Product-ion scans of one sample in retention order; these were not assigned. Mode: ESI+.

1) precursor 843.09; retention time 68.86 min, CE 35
{697.647, 1000}; {680.638, 952}; {629.059, 592}; {824.406, 528}; {650.152, 474}; {812.519, 466}; {766.875, 461}; {558.377, 440}; {807.457, 385}; {434.238, 317}; {739.688, 285}; {684.443, 280}; {389.414, 250}; {825.305, 229}; {575.597, 168}; {371.047, 103}; {678.080, 92}

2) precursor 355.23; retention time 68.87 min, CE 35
{337.254, 1000}; {313.831, 200}; {319.376, 133}; {323.254, 105}; {227.201, 76}; {199.171, 63}; {273.229, 56}; {327.135, 56}; {213.237, 49}; {309.180, 48}; {225.250, 45}; {295.203, 45}; {221.219, 44}; {209.115, 44}; {331.780, 41}; {241.141, 37}; {255.246, 36}; {245.282, 32}; {201.158, 31}; {243.214, 31}; {223.148, 26}; {294.099, 23}; {259.212, 22}; {211.168, 22}; {167.101, 22}; {237.293, 20}

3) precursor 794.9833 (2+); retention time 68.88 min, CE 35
{1386.862, 1000}; {737.509, 914}; {1273.797, 899}; {693.842, 271}; {772.138, 198}; {1473.982, 184}; {641.329, 140}; {1122.789, 115}; {1174.482, 112}; {764.979, 112}; {377.038, 109}; {894.596, 84}; {776.205, 82}; {793.178, 82}; {478.462, 79}; {697.320, 72}; {708.396, 65}; {768.770, 62}; {922.488, 60}; {778.072, 59}; {596.392, 55}; {740.188, 54}; {852.720, 52}; {863.846, 52}; {681.938, 51}; {702.520, 51}; {467.239, 50}; {777.210, 50}

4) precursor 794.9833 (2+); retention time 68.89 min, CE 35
{737.463, 1000}; {1386.910, 424}; {1273.523, 324}; {693.893, 184}; {1473.908, 181}; {1274.999, 106}; {738.393, 100}; {1174.929, 84}; {786.367, 57}; {1387.947, 54}; {777.421, 51}; {694.583, 50}; {589.451, 43}; {1153.802, 41}; {667.362, 37}; {720.539, 33}; {724.033, 31}; {1032.388, 31}; {894.662, 30}; {697.881, 29}; {731.177, 27}; {610.847, 25}; {728.604, 23}

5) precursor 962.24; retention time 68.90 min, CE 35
{863.072, 1000}; {925.554, 852}; {640.488, 745}; {924.022, 718}; {934.904, 590}; {908.285, 582}; {480.091, 435}; {607.616, 312}; {717.515, 128}

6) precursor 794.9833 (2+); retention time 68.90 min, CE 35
{737.901, 1000}; {1388.014, 436}; {1387.200, 160}; {1274.717, 155}; {1474.897, 143}; {777.522, 118}; {694.486, 90}; {1475.867, 68}; {738.903, 64}; {1273.506, 57}; {549.259, 46}; {1388.845, 45}; {415.305, 36}; {724.126, 35}; {565.343, 32}; {895.699, 27}; {581.426, 27}; {682.617, 26}; {743.562, 26}; {436.314, 24}; {786.838, 22}; {764.534, 22}; {597.480, 21}; {1176.267, 21}; {681.611, 20}

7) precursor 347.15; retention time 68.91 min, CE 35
{192.980, 1000}; {177.972, 328}; {315.266, 268}; {287.244, 84}; {329.352, 84}; {166.920, 83}; {161.131, 74}; {300.227, 73}; {207.100, 72}; {180.997, 66}; {319.112, 57}; {283.152, 56}; {328.269, 50}; {255.161, 49}; {301.316, 41}; {163.017, 36}; {257.232, 35}; {330.148, 30}; {195.105, 29}; {316.140, 28}; {288.870, 26}

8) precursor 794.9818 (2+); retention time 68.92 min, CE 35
{737.370, 1000}; {1386.725, 594}; {1273.810, 358}; {693.948, 220}; {1473.739, 209}; {1387.631, 158}; {738.007, 137}; {1274.762, 113}; {694.709, 71}; {637.363, 59}; {1474.950, 56}; {728.351, 55}; {738.802, 51}; {1175.337, 49}; {695.478, 49}; {759.324, 44}; {679.873, 41}; {786.300, 34}; {807.591, 31}; {1174.269, 28}; {580.234, 26}; {307.077, 23}; {777.250, 23}; {316.194, 22}; {1076.605, 22}

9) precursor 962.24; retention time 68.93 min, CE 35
{858.403, 1000}; {943.591, 568}; {637.267, 552}; {925.360, 448}; {537.175, 414}; {645.740, 375}; {898.029, 329}; {846.420, 308}; {585.800, 281}; {671.237, 264}; {325.253, 171}; {431.081, 157}; {790.087, 155}; {933.375, 144}; {765.139, 109}; {743.688, 78}

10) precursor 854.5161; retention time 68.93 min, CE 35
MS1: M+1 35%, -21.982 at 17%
{756.413, 1000}; {837.037, 522}; {554.374, 119}; {520.413, 103}; {849.072, 74}; {810.658, 64}; {338.272, 62}; {659.387, 61}

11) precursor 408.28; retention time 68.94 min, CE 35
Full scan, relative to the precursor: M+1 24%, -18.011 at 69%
{391.220, 1000}; {390.413, 963}; {399.100, 844}; {362.091, 501}; {348.249, 362}; {372.360, 360}; {343.244, 330}; {319.182, 309}; {283.314, 286}; {363.209, 264}; {227.278, 225}; {350.250, 216}; {394.718, 215}; {385.306, 214}; {364.008, 214}; {241.241, 204}; {295.194, 191}; {355.127, 170}; {254.231, 160}; {285.238, 157}; {306.356, 156}; {302.100, 142}; {377.342, 133}; {321.143, 105}; {316.245, 96}; {197.156, 92}; {289.227, 82}; {332.359, 82}

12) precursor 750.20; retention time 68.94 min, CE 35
{715.107, 1000}; {731.338, 954}; {357.476, 342}

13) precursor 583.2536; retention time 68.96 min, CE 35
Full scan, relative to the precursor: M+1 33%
{297.182, 1000}; {565.380, 268}; {299.274, 153}; {566.405, 90}; {269.107, 74}; {298.333, 59}; {402.346, 46}; {539.342, 42}; {555.428, 38}; {568.409, 27}; {510.413, 24}; {524.380, 23}; {540.474, 22}

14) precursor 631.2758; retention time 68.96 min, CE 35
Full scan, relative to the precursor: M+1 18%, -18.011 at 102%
{581.345, 1000}; {599.259, 955}; {480.297, 832}; {613.134, 692}; {478.245, 540}; {462.357, 153}; {595.363, 129}; {623.475, 40}; {422.354, 36}; {596.723, 31}; {546.266, 31}; {327.168, 29}; {616.573, 27}; {437.348, 25}; {613.850, 23}; {494.703, 21}; {603.386, 21}

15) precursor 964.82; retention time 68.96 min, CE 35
{949.711, 1000}; {946.459, 324}; {931.828, 319}; {950.358, 259}; {679.125, 251}; {929.189, 235}; {744.321, 202}; {876.533, 196}; {857.001, 192}; {625.600, 157}; {878.269, 156}; {617.981, 144}; {951.503, 142}; {910.262, 128}; {663.309, 121}; {525.600, 110}; {920.430, 98}; {431.004, 86}; {580.606, 74}; {928.373, 70}; {686.842, 27}

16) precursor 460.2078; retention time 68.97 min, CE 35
{442.211, 1000}; {410.839, 270}; {387.130, 262}; {433.163, 217}; {443.420, 211}; {305.065, 190}; {450.523, 156}; {428.985, 152}; {431.719, 151}; {401.398, 147}; {424.705, 142}; {451.313, 137}; {441.268, 134}; {427.371, 126}; {289.271, 118}; {399.263, 118}; {198.774, 116}; {347.297, 114}; {412.376, 108}; {256.287, 106}; {189.023, 106}; {385.256, 104}; {320.039, 103}; {311.306, 100}; {226.947, 100}; {415.687, 90}; {297.247, 89}; {244.969, 89}

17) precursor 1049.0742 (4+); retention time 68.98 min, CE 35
{1931.455, 1000}; {1316.576, 835}; {1107.304, 734}; {997.560, 514}; {1924.515, 490}; {1880.793, 378}; {1603.961, 279}; {1372.226, 254}; {985.680, 251}; {988.185, 200}; {1494.801, 200}; {1212.081, 189}; {744.113, 188}; {1496.038, 182}; {733.877, 177}; {795.623, 163}; {1921.120, 160}; {951.230, 159}; {1125.506, 156}; {1108.127, 153}; {714.158, 152}; {840.419, 143}; {854.408, 142}; {691.366, 142}; {1372.943, 141}; {1888.911, 141}; {998.210, 128}; {1069.680, 127}

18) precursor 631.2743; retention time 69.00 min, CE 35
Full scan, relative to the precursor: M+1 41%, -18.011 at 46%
{599.292, 1000}; {581.416, 871}; {480.287, 658}; {478.289, 426}; {613.081, 314}; {462.315, 179}; {595.427, 102}

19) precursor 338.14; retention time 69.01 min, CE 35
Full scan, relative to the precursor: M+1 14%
{201.033, 1000}; {218.257, 24}

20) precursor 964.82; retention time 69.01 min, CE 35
{931.617, 1000}; {950.145, 398}; {934.757, 351}; {834.796, 326}; {880.358, 316}; {429.502, 280}; {814.958, 271}; {657.251, 260}; {947.201, 181}; {790.248, 148}; {811.425, 115}; {948.129, 103}; {481.398, 96}; {799.428, 90}; {888.652, 70}; {427.335, 53}

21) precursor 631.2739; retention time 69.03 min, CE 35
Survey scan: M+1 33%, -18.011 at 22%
{581.345, 1000}; {599.246, 850}; {480.308, 584}; {478.299, 486}; {613.041, 345}; {462.359, 196}; {479.696, 37}; {595.396, 36}

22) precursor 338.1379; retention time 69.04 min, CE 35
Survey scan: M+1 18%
{200.991, 1000}; {218.025, 30}; {120.906, 29}; {173.079, 20}

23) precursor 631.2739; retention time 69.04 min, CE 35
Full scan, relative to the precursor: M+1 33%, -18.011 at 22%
{582.308, 1000}; {600.313, 806}; {479.251, 299}; {614.072, 273}; {481.332, 265}; {478.236, 128}; {480.392, 106}; {463.332, 87}; {462.440, 43}; {596.284, 36}; {586.393, 27}; {490.975, 24}

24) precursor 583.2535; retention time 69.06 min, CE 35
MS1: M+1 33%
{297.169, 1000}; {565.377, 310}; {566.446, 187}; {298.195, 137}; {299.184, 137}; {402.227, 118}; {269.305, 62}; {540.310, 61}; {539.412, 55}; {567.496, 43}; {209.112, 38}; {524.243, 36}; {300.275, 34}; {510.029, 33}; {304.237, 32}; {568.505, 32}; {237.021, 30}; {523.321, 29}; {511.202, 29}; {555.446, 29}; {271.057, 26}; {403.292, 24}

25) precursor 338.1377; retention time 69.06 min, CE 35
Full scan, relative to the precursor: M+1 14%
{201.011, 1000}; {218.125, 30}; {121.025, 24}

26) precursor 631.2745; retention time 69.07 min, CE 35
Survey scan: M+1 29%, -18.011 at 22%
{582.452, 1000}; {600.372, 851}; {481.372, 479}; {479.363, 395}; {614.268, 242}; {581.728, 146}; {463.397, 134}; {478.413, 129}; {480.310, 96}; {599.386, 89}; {462.272, 71}; {613.456, 47}; {596.291, 27}

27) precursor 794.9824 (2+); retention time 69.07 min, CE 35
{737.982, 1000}; {694.424, 294}; {1387.842, 293}; {1274.440, 174}; {1474.947, 99}; {723.917, 80}; {1388.747, 62}; {777.690, 58}; {1275.082, 54}; {1386.646, 41}; {786.845, 39}; {1352.594, 38}; {691.508, 37}; {719.954, 35}; {638.217, 34}; {315.966, 27}; {947.184, 27}; {750.399, 27}; {458.267, 27}; {1474.209, 26}; {864.696, 26}; {494.550, 26}; {913.016, 25}; {1457.934, 24}; {1275.806, 24}; {333.178, 24}; {753.123, 23}; {781.620, 21}

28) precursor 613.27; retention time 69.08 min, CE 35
{595.325, 1000}; {581.377, 351}; {585.254, 284}; {571.254, 212}; {281.268, 211}; {345.244, 193}; {333.136, 175}; {594.280, 149}; {287.316, 133}; {485.073, 113}; {552.316, 105}; {567.655, 105}; {583.330, 94}; {292.263, 94}; {301.194, 80}; {411.465, 78}; {598.992, 75}; {450.516, 72}; {576.897, 67}; {500.695, 45}; {204.000, 44}; {575.430, 44}; {387.415, 42}; {579.474, 42}; {452.516, 39}; {557.206, 35}; {528.394, 35}; {460.408, 26}

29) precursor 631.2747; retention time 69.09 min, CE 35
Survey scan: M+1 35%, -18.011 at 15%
{582.448, 1000}; {600.163, 919}; {481.337, 400}; {479.332, 373}; {480.337, 249}; {614.208, 229}; {463.345, 227}; {581.609, 218}; {478.400, 173}; {613.567, 86}; {462.257, 46}; {459.215, 27}

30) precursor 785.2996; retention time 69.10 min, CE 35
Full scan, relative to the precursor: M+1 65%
{607.396, 1000}; {635.363, 871}; {563.408, 220}; {767.323, 106}; {653.340, 76}; {581.466, 65}; {608.233, 55}; {321.383, 52}; {309.108, 47}; {414.474, 44}; {579.497, 36}; {460.322, 28}; {416.283, 28}; {723.221, 26}; {698.284, 25}; {611.517, 25}; {595.218, 24}; {622.174, 23}; {513.446, 23}; {590.289, 21}; {777.059, 21}; {367.360, 20}

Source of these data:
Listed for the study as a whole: food metagenome, blank sample
Instrument: LTQ-FT (Thermo Fisher Scientific)
This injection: food: Pork sausage Vienna; organism: food metagenome
Dataset: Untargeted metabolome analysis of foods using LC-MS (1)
